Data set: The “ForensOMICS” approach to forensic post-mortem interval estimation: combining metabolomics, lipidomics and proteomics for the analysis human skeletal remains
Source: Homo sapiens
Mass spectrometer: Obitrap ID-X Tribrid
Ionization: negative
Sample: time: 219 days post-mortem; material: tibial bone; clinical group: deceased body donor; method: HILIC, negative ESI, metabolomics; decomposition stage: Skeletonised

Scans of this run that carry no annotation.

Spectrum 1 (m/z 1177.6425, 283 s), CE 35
tall (over 33%): 115.920 / 140.059 / 158.974 / 176.890 / 219.230 / 260.122 / 274.116 / 279.097 / 305.930 / 351.387 / 602.491

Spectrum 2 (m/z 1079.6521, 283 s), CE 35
tall (over 33%): 999.649 / 1043.675 | medium (8 to 33%): 418.207 / 536.248 | short (up to 8%): 115.963 / 148.042 / 158.051 / 164.070 / 205.928 / 222.079 / 403.795 / 411.757 / 553.531 / 677.329 / 721.356 / 729.368 / 969.638 / 1079.637

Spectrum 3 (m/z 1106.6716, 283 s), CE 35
tall (over 33%): 1043.674 | medium (8 to 33%): 147.958 / 173.186 / 182.936 / 196.115 / 202.226 / 204.923 / 205.966 / 207.010 / 212.223 / 274.297 / 312.676 / 578.653 / 667.161 / 681.993 / 854.183 / 934.218 / 999.648

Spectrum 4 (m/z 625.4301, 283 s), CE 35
tall (over 33%): 267.214 / 311.203 / 313.219 / 625.431 | medium (8 to 33%): 92.062 / 115.920 / 157.814 / 236.105 / 279.231 / 294.191 / 315.061 / 358.398 / 367.294 / 382.471 / 410.035 / 418.399 / 447.158 / 508.364

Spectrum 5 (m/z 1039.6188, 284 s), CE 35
tall (over 33%): 1003.638 | medium (8 to 33%): 111.869 / 214.018 / 226.796 / 227.929 / 234.044 / 250.306 / 262.014 / 276.109 / 296.797 / 365.222 / 493.080

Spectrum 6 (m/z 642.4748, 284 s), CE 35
tall (over 33%): 642.475 | medium (8 to 33%): 464.273 / 596.370 | short (up to 8%): 184.057 / 376.250 / 639.417

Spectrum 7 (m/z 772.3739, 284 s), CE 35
tall (over 33%): 100.933 / 115.920 / 158.974 / 462.282 / 463.837 / 472.651 / 594.382 / 684.465 / 726.478 | medium (8 to 33%): 173.184 / 213.870 / 341.780 / 358.031

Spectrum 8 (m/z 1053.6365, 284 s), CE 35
tall (over 33%): 973.633 / 1017.658 | medium (8 to 33%): 418.207 / 536.249 / 677.327 | short (up to 8%): 113.076 / 164.070 / 172.108 / 203.081 / 214.118 / 215.082 / 467.226 / 492.249 / 519.221 / 721.356 / 943.617 / 999.654 / 1053.636

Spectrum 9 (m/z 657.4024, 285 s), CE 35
tall (over 33%): 79.940 / 112.985 / 248.899 / 248.958 / 267.214 / 311.204 / 345.191 | medium (8 to 33%): 164.181

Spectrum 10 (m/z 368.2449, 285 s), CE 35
tall (over 33%): 224.076 / 296.097 / 324.092 | medium (8 to 33%): 80.898 / 89.022 / 199.045 / 243.756 / 268.066

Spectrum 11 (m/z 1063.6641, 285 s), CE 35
tall (over 33%): 973.633 / 1017.659 | medium (8 to 33%): 418.207 | short (up to 8%): 172.109 / 203.081 / 214.118 / 222.894 / 315.136 / 327.830 / 387.388 / 402.341 / 408.238 / 421.997 / 536.249 / 548.059 / 562.701 / 677.322 / 999.654

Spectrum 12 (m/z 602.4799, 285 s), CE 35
tall (over 33%): 602.480 | short (up to 8%): 153.141 / 162.134 / 167.108 / 288.003 / 560.648

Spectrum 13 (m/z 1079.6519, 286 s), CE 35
tall (over 33%): 999.647 / 1043.674 | medium (8 to 33%): 418.207 / 677.327 | short (up to 8%): 104.867 / 109.011 / 127.869 / 140.970 / 160.068 / 263.139 / 268.097 / 518.838 / 536.248 / 792.981 / 810.138 / 981.639

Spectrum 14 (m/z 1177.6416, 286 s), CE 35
tall (over 33%): 125.039 / 158.974 / 251.897 / 458.130 / 527.545 / 1141.181 / 1142.537

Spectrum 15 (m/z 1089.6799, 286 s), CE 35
tall (over 33%): 999.651 / 1043.673 | medium (8 to 33%): 262.912 / 418.208 / 677.327 / 908.236 | short (up to 8%): 106.958 / 121.112 / 212.964 / 215.876 / 239.093 / 299.853 / 332.293 / 335.051 / 347.097 / 369.259 / 435.983 / 985.914

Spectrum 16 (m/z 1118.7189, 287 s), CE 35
tall (over 33%): 1038.717 / 1082.744 | medium (8 to 33%): 324.884 / 363.436 / 497.306 / 584.475 / 615.349 / 620.246 / 628.059 / 770.439 / 942.425 | short (up to 8%): 107.042 / 125.998 / 164.071 / 194.103 / 230.834 / 278.329

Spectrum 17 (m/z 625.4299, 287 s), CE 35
tall (over 33%): 267.214 / 311.203 / 313.219 / 367.295 / 625.431 | medium (8 to 33%): 85.011 / 97.986 / 100.933 / 114.919 / 172.835 / 231.852 / 243.835 / 279.231 / 290.132 / 375.415

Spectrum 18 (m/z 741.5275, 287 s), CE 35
tall (over 33%): 705.551 / 741.526 | medium (8 to 33%): 98.100 / 106.884 / 109.996 / 158.135 / 175.810 / 179.947 / 188.100 / 223.176 / 229.055 / 261.154 / 448.389 / 466.399 / 547.836 / 702.730

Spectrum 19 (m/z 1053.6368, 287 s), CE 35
tall (over 33%): 973.633 / 1017.658 | medium (8 to 33%): 418.206 / 536.248 / 677.327 | short (up to 8%): 104.899 / 172.108 / 214.119 / 227.953 / 235.273 / 301.158 / 631.968 / 721.350 / 827.469 / 906.990 / 939.478 / 955.622 / 1053.635

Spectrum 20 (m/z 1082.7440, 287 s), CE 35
tall (over 33%): 1038.718 / 1044.678 / 1082.743 | medium (8 to 33%): 137.032 / 142.029 / 160.946 / 230.098 / 245.845 / 270.245 / 319.961 / 470.828 / 490.987 / 497.310 / 499.958 / 578.375 / 1000.655 / 1019.672 | short (up to 8%): 121.090

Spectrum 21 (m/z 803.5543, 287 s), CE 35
tall (over 33%): 545.336 / 803.553 | medium (8 to 33%): 124.007 | short (up to 8%): 110.059 / 117.928 / 119.054 / 122.147 / 124.955 / 156.953 / 168.818 / 275.219 / 352.818 / 413.508 / 414.701 / 664.601

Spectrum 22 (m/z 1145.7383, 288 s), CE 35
tall (over 33%): 331.706 / 401.399 / 1038.715 | medium (8 to 33%): 112.947 / 145.129 / 189.890 / 201.935 / 222.244

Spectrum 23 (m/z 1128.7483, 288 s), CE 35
tall (over 33%): 1038.715 / 1082.742 | medium (8 to 33%): 842.094 | short (up to 8%): 114.905 / 142.860 / 203.041 / 331.770 / 373.412 / 389.190 / 431.789 / 446.426 / 555.890 / 615.348 / 632.223 / 770.443 / 801.709

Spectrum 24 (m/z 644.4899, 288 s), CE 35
tall (over 33%): 644.490 | medium (8 to 33%): 598.378 | short (up to 8%): 199.002 / 211.801 / 215.247 / 226.852 / 327.921 / 508.326 / 621.532

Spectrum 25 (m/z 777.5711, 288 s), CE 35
tall (over 33%): 474.404 / 731.566 | medium (8 to 33%): 168.113 / 492.416 / 522.425 | short (up to 8%): 130.087 / 155.859 / 170.117 / 178.852 / 303.378 / 335.290 / 340.134 / 372.773 / 391.331 / 436.940

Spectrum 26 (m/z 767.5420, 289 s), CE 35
tall (over 33%): 474.405 / 492.414 / 731.566 / 767.542 | medium (8 to 33%): 159.094 / 171.979 / 277.185 / 286.975 / 502.120 / 624.225 / 717.913 | short (up to 8%): 92.873 / 98.981 / 104.911

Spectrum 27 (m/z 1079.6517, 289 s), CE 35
tall (over 33%): 999.649 / 1043.675 | medium (8 to 33%): 187.973 / 199.156 / 217.789 / 220.258 / 350.886 / 423.116 / 425.203 / 462.229 | short (up to 8%): 104.128 / 137.065 / 182.863 / 193.938

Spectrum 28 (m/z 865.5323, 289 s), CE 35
tall (over 33%): 100.933 / 158.974 / 265.956 / 354.314 / 528.047 / 572.324 / 687.394 / 702.618 / 711.002 / 782.766 | medium (8 to 33%): 90.114 / 101.075

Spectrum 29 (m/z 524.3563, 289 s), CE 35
tall (over 33%): 173.409 | medium (8 to 33%): 87.521 / 104.807 / 120.589 / 122.246 / 170.435 / 320.527 / 359.705

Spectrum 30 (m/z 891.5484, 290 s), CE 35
tall (over 33%): 100.933 / 115.920 / 158.974 | medium (8 to 33%): 112.118 / 139.918 / 204.065 / 279.224 / 604.825 / 673.630

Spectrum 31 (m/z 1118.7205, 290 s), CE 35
tall (over 33%): 1038.717 / 1082.744 | medium (8 to 33%): 497.306 / 770.441 | short (up to 8%): 120.120 / 124.045 / 141.938 / 199.918 / 265.765 / 494.257 / 1050.343 / 1052.463

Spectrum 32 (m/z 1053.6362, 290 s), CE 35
tall (over 33%): 973.633 / 1017.658 | medium (8 to 33%): 257.867 / 268.062 / 285.149 / 550.691 / 677.323 | short (up to 8%): 140.991 / 164.073 / 192.241 / 218.160 / 228.996 / 278.271 / 357.396 / 581.767

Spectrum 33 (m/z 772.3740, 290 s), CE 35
tall (over 33%): 100.933 / 115.920 / 158.975 / 311.000 / 462.284 / 580.963 / 594.382 / 611.700 / 652.058 / 691.601 / 726.477 / 768.458 | medium (8 to 33%): 101.029 / 103.857 / 104.868 / 106.933 / 133.944 / 136.042

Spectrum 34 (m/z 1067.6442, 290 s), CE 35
tall (over 33%): 134.877 / 161.133 / 205.932 / 341.397 / 490.078 / 733.259 / 942.260

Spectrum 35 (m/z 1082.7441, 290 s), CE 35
tall (over 33%): 1038.718 | medium (8 to 33%): 183.777 / 265.007 / 303.335 / 308.113 / 321.322 / 504.917 / 513.324 / 615.349 / 938.808 / 1044.680 / 1082.744 | short (up to 8%): 110.057

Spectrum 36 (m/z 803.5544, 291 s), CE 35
tall (over 33%): 803.554 | medium (8 to 33%): 124.006 / 545.335 | short (up to 8%): 91.046 / 130.070 / 141.879 / 142.821 / 157.026 / 255.091 / 262.193 / 305.161 / 459.694

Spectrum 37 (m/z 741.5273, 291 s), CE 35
tall (over 33%): 448.388 / 705.551 / 741.526 | medium (8 to 33%): 98.954 / 151.180 / 151.910 / 160.873 / 162.919 / 199.222 / 218.913 / 284.988 / 332.242 / 340.890 / 413.224 / 464.758 / 572.336 / 630.587 / 640.175

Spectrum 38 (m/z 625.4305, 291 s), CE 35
tall (over 33%): 267.214 / 311.204 / 313.219 / 367.295 | medium (8 to 33%): 100.933 / 158.974 / 185.803 / 236.104 / 257.210 / 279.231 / 315.060 / 323.306 / 413.830 / 447.158 / 625.431

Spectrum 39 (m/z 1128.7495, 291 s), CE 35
tall (over 33%): 1038.717 / 1092.676 | medium (8 to 33%): 137.041 / 176.841 / 187.806 / 206.793 / 310.870 / 334.144 / 369.773 / 615.350 / 770.440 / 857.289 / 1048.652 / 1082.744 | short (up to 8%): 106.933

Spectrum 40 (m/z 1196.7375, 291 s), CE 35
tall (over 33%): 155.816 / 172.108 / 227.060 / 401.287 / 516.775 / 541.924 / 549.436 / 633.083 / 825.353 / 1038.718 | medium (8 to 33%): 110.129 / 112.985 / 118.887 / 120.898 / 160.206 / 174.108

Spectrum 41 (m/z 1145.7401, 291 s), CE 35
tall (over 33%): 1038.718 / 1065.733 | medium (8 to 33%): 116.909 / 157.809 / 199.986 / 356.792 / 419.814 / 457.968 / 549.394 / 906.084 / 1109.747

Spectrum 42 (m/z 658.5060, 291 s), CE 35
tall (over 33%): 480.295 / 612.391 | medium (8 to 33%): 375.237 / 462.285 / 658.506 | short (up to 8%): 89.028 / 96.862 / 121.951 / 158.974 / 174.008 / 333.245 / 402.231 / 514.431 / 520.634 / 523.426

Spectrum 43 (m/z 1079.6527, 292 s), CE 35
tall (over 33%): 999.648 / 1043.674 | medium (8 to 33%): 132.107 / 167.858 / 358.654 / 437.437 / 553.408 / 677.332 / 882.601

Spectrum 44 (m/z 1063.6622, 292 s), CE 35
tall (over 33%): 973.630 / 1017.656 | medium (8 to 33%): 119.862 / 152.962 / 367.264 / 400.991 / 722.268

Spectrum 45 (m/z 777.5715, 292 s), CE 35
tall (over 33%): 731.566 | medium (8 to 33%): 474.404 / 492.415 / 522.426 | short (up to 8%): 105.976 / 130.087 / 157.890 / 166.939 / 168.114 / 186.123 / 223.253 / 255.232 / 286.290 / 425.274 / 450.732 / 469.258 / 487.705 / 582.159

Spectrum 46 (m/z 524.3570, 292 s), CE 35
tall (over 33%): 104.915 / 106.858 / 227.821 / 251.093 / 357.229 / 377.873 / 415.391

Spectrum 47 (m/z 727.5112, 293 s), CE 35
tall (over 33%): 112.986 / 462.408 / 480.419 / 691.540 / 727.517 | medium (8 to 33%): 89.863 / 116.072 / 125.979 / 132.032 / 147.183 / 275.853 / 285.122 / 444.026 / 454.022 / 496.836 / 510.428 / 551.921 / 601.839

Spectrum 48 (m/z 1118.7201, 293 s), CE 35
tall (over 33%): 1038.718 / 1082.748 | medium (8 to 33%): 158.206 / 193.235 / 341.347 / 435.235 / 485.239 / 497.307 / 631.653 / 673.873 / 776.388 / 955.518 / 987.583 | short (up to 8%): 110.118 / 150.176

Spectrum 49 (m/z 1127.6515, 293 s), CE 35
tall (over 33%): 1091.675 | medium (8 to 33%): 203.081 / 466.208 / 536.250 / 1047.649 | short (up to 8%): 106.890 / 112.998 / 126.970 / 127.928 / 196.976 / 289.802 / 296.316 / 464.670

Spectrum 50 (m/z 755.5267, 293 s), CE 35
tall (over 33%): 506.430 / 717.550 / 755.526 | medium (8 to 33%): 102.043 / 155.202 / 190.090 / 211.785 / 300.314 / 345.744 / 413.358 / 488.421 / 719.558 | short (up to 8%): 111.843 / 128.086 / 128.092 / 135.895

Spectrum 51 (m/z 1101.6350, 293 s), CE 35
tall (over 33%): 1065.659 | medium (8 to 33%): 536.249 / 725.329 / 1021.633 | short (up to 8%): 111.046 / 174.151 / 179.859 / 229.751 / 279.211 / 289.285 / 406.165 / 483.112 / 500.332 / 530.170 / 560.145 / 970.901

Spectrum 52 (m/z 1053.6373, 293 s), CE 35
tall (over 33%): 699.176 / 973.630 / 1017.661 | medium (8 to 33%): 104.883 / 108.095 / 128.147 / 136.156 / 139.126 / 390.177 / 408.897 / 426.652 / 427.188 / 937.604

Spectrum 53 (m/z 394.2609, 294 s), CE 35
tall (over 33%): 116.050 / 282.088 | medium (8 to 33%): 105.952 / 209.845 / 244.945

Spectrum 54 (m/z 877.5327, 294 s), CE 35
tall (over 33%): 100.933 / 115.920 / 158.974 | medium (8 to 33%): 104.851 / 132.873 / 137.111 / 145.028 / 200.155 / 386.381 / 664.497 / 713.432 / 738.723 | short (up to 8%): 101.986 / 110.108

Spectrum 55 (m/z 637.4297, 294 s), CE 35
tall (over 33%): 87.012 / 115.917 / 125.153 / 139.979 / 173.052 / 366.239 / 397.735 / 420.803 / 637.430

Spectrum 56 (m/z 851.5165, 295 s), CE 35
tall (over 33%): 100.933 / 115.920 / 158.974 | medium (8 to 33%): 93.018 / 122.084 / 142.959 / 193.925 / 365.306 / 399.246 / 673.360 / 821.993

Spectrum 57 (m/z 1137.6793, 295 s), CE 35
tall (over 33%): 1047.646 / 1091.675 | medium (8 to 33%): 122.028 / 127.925 / 128.900 / 150.806 / 195.770 / 209.765 / 217.172 / 374.009 / 497.508 / 551.148 / 636.851 / 803.575 / 824.772 / 919.163

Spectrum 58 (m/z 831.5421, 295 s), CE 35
tall (over 33%): 112.985 | medium (8 to 33%): 95.892 / 96.095 / 98.093 / 132.170 / 176.111 / 177.142 / 201.109 / 211.021 / 319.663 / 474.847 / 478.306 / 538.610 / 802.977 / 827.787

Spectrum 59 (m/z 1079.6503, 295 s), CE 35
tall (over 33%): 1043.671 | medium (8 to 33%): 999.651 / 1033.675 | short (up to 8%): 104.905 / 104.932 / 111.070 / 111.133 / 126.932 / 139.885 / 148.086 / 205.187 / 377.280 / 392.146 / 398.360 / 446.302 / 948.091 / 989.663

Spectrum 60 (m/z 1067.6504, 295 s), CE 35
tall (over 33%): 1031.675 | medium (8 to 33%): 691.339 / 969.640 / 987.648 | short (up to 8%): 102.111 / 109.870 / 117.024 / 148.942 / 161.857 / 325.091 / 418.206 / 550.262 / 779.153

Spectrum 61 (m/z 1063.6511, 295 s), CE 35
tall (over 33%): 1017.642 | medium (8 to 33%): 137.835 / 138.053 / 188.033 / 190.903 / 215.921 / 485.039 / 517.445 / 642.894 | short (up to 8%): 109.057

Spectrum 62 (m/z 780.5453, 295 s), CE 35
tall (over 33%): 717.554 / 780.539 | medium (8 to 33%): 92.058 / 93.065 / 102.912 / 137.087 / 169.818 / 244.772 / 367.257 / 388.167 / 625.310 / 742.377

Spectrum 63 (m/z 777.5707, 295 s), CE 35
tall (over 33%): 492.415 / 731.566 | medium (8 to 33%): 130.086 / 168.113 / 186.124 / 474.404 / 522.424 | short (up to 8%): 92.949 / 97.123 / 108.060 / 133.040 / 135.975 / 156.163 / 193.183 / 235.955 / 331.316 / 694.620

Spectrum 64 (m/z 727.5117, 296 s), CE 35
tall (over 33%): 462.408 / 480.418 / 691.540 / 727.516 | medium (8 to 33%): 104.885 / 112.985 / 168.113 / 174.099 / 493.881 / 501.461 / 510.428 / 542.960

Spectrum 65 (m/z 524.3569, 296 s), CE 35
tall (over 33%): 84.981 / 106.932 / 154.174 / 332.210 / 348.343 / 367.163 / 482.433

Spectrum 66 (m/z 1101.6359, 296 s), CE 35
tall (over 33%): 1065.659 | medium (8 to 33%): 536.251 / 1021.631 | short (up to 8%): 107.005 / 119.073 / 138.060 / 276.099 / 320.982 / 550.012 / 593.563 / 719.302 / 758.278 / 827.086

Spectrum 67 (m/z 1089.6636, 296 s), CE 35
tall (over 33%): 1043.656 | medium (8 to 33%): 999.650 | short (up to 8%): 209.822 / 236.808 / 237.196 / 277.898 / 503.858 / 509.173 / 554.239 / 622.965 / 647.739 / 697.336 / 711.483 / 759.271 / 914.596

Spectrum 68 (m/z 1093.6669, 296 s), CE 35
tall (over 33%): 1013.665 / 1057.690 | medium (8 to 33%): 418.207 / 550.264 / 691.341 | short (up to 8%): 141.041 / 145.175 / 147.978 / 207.266 / 215.081 / 218.100 / 220.928 / 289.904 / 397.132 / 995.658

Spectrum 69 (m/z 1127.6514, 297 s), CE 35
tall (over 33%): 1091.676 | medium (8 to 33%): 121.076 / 232.852 / 245.791 / 274.012 / 413.911 / 433.035 / 536.252 / 803.140 / 1047.649 | short (up to 8%): 127.859

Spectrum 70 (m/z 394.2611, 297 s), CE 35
tall (over 33%): 116.050 | medium (8 to 33%): 96.877 / 104.948 / 259.970 / 339.226 / 342.781

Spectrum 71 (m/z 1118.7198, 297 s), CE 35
tall (over 33%): 1038.717 | medium (8 to 33%): 130.082 / 155.935 / 185.966 / 225.029 / 245.855 / 378.014 / 495.740 / 750.451 / 813.055 / 857.058

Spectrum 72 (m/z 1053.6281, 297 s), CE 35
tall (over 33%): 1017.645 | medium (8 to 33%): 107.059 / 194.145 / 200.803 / 461.765 / 562.891 / 589.767 / 644.971 / 685.803 / 897.526 / 943.159

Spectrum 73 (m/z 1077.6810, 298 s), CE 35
tall (over 33%): 987.649 / 1031.675 | medium (8 to 33%): 550.264 / 691.340 | short (up to 8%): 118.927 / 140.171 / 161.899 / 164.071 / 284.836 / 296.365 / 354.371 / 406.937 / 502.569 / 510.309

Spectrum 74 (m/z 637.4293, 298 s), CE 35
tall (over 33%): 101.140 / 169.958 / 218.839 / 244.887
